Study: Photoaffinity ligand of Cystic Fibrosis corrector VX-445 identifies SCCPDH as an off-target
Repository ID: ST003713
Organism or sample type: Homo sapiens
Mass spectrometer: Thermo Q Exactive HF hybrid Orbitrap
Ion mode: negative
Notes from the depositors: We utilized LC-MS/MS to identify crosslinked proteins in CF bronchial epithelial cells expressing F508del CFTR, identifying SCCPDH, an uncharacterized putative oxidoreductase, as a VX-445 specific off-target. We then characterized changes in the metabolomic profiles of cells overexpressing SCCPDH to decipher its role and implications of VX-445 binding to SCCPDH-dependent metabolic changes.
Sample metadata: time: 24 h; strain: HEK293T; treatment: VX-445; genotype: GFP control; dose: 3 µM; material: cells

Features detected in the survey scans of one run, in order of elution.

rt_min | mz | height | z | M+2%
2.23 | 221.023 | 3.7e4 | - | -
2.23 | 98.061 | 2.8e4 | - | -
2.24 | 132.015 | 1.2e5 | - | -
2.24 | 221.026 | 8.5e4 | - | -
2.24 | 261.042 | 7.6e4 | - | -
2.24 | 175.020 | 6.0e4 | - | -
2.24 | 305.049 | 3.2e4 | - | -
2.24 | 290.033 | 2.7e4 | - | -
2.24 | 318.028 | 2.4e4 | - | -
2.24 | 233.009 | 2.3e5 | - | -
2.24 | 202.019 | 2.0e5 | - | -
2.24 | 218.031 | 1.7e5 | 1 | 43
2.24 | 247.028 | 1.3e5 | - | -
2.24 | 166.050 | 8.4e4 | - | -
2.25 | 203.015 | 1.9e5 | - | -
2.25 | 130.016 | 1.7e5 | - | -
2.25 | 232.012 | 1.6e5 | - | -
2.25 | 246.026 | 7.8e4 | - | -
2.25 | 247.022 | 6.4e4 | - | -
2.25 | 277.016 | 4.6e4 | - | -
2.25 | 306.045 | 4.6e4 | - | -
2.25 | 231.016 | 3.9e4 | - | -
2.25 | 116.999 | 3.5e4 | - | -
2.25 | 88.009 | 2.8e4 | - | -
2.25 | 202.024 | 2.6e4 | - | -
2.25 | 176.022 | 6.4e4 | - | -
2.25 | 103.024 | 4.2e4 | - | -
2.25 | 206.021 | 2.8e4 | - | -
2.25 | 207.009 | 2.5e4 | - | -
2.25 | 275.018 | 2.2e4 | - | -
2.26 | 276.019 | 4.2e4 | - | -
2.26 | 307.041 | 2.7e4 | - | -
2.26 | 260.045 | 2.6e4 | - | -
2.26 | 231.010 | 2.3e4 | - | -
2.26 | 203.015 | 2.0e5 | - | -
2.26 | 263.034 | 8.9e4 | - | -
2.26 | 151.022 | 8.8e4 | - | -
2.26 | 174.024 | 6.2e4 | - | -
2.26 | 245.030 | 4.0e4 | - | -
2.26 | 274.021 | 3.0e4 | - | -
2.26 | 106.041 | 1.7e5 | - | -
2.26 | 135.010 | 1.3e5 | - | -
2.26 | 262.038 | 1.3e5 | - | -
2.26 | 150.026 | 4.2e4 | - | -
2.26 | 136.862 | 2.5e4 | - | -
2.27 | 157.015 | 1.1e5 | - | -
2.28 | 134.013 | 3.0e4 | - | -
2.28 | 161.006 | 2.7e4 | - | -
2.28 | 573.391 | 1.8e5 | 1 | -
2.28 | 526.166 | 1.4e5 | 1 | -
2.29 | 274.040 | 3.1e4 | - | -
2.29 | 246.031 | 2.3e4 | - | -
2.29 | 137.035 | 2.8e4 | - | -
2.30 | 231.029 | 1.4e5 | - | -
2.30 | 220.065 | 2.8e4 | - | -
2.31 | 230.033 | 1.0e5 | - | -
2.31 | 116.034 | 4.5e4 | - | -
2.31 | 275.037 | 3.7e4 | - | -
2.31 | 73.029 | 5.1e4 | - | -
2.32 | 124.121 | 6.2e4 | - | -
2.32 | 136.862 | 2.7e4 | - | -
2.32 | 203.054 | 2.6e4 | - | -
2.33 | 106.040 | 2.0e5 | - | -
2.33 | 229.037 | 2.8e4 | - | -
2.33 | 167.127 | 2.4e4 | - | -
2.35 | 179.014 | 6.2e4 | - | -
2.36 | 138.987 | 2.2e4 | - | -
2.37 | 136.862 | 2.7e4 | - | -
2.37 | 259.061 | 2.6e4 | - | -
2.37 | 258.065 | 2.3e4 | - | -
2.37 | 171.046 | 3.0e4 | - | -
2.37 | 162.838 | 4.1e4 | - | -
2.38 | 135.010 | 8.8e4 | - | -
2.38 | 132.012 | 3.0e4 | - | -
2.38 | 178.018 | 4.0e4 | - | -
2.40 | 136.862 | 2.6e4 | - | -
2.40 | 106.040 | 2.0e5 | - | -
2.40 | 179.014 | 4.9e4 | - | -
2.40 | 160.935 | 4.5e4 | - | -
2.41 | 173.045 | 6.5e4 | - | -
2.41 | 160.841 | 4.8e4 | - | -
2.41 | 161.024 | 5.2e4 | - | -
2.42 | 247.042 | 4.7e4 | - | -
2.42 | 246.045 | 3.8e4 | - | -
2.42 | 171.946 | 3.6e4 | - | -
2.42 | 159.027 | 1.6e5 | - | -
2.42 | 201.041 | 1.1e5 | - | -
2.42 | 204.033 | 4.5e4 | - | -
2.42 | 160.029 | 3.8e4 | - | -
2.42 | 132.034 | 2.5e4 | - | -
2.43 | 201.037 | 1.8e5 | - | -
2.43 | 133.031 | 1.0e5 | - | -
2.43 | 158.031 | 9.0e4 | - | -
2.43 | 145.050 | 8.0e4 | - | -
2.43 | 237.005 | 7.5e4 | - | -
2.43 | 177.038 | 6.3e4 | - | -
2.43 | 259.044 | 3.5e4 | - | -
2.43 | 179.033 | 3.5e4 | - | -
2.43 | 236.008 | 3.5e4 | - | -
2.43 | 176.041 | 3.1e4 | - | -
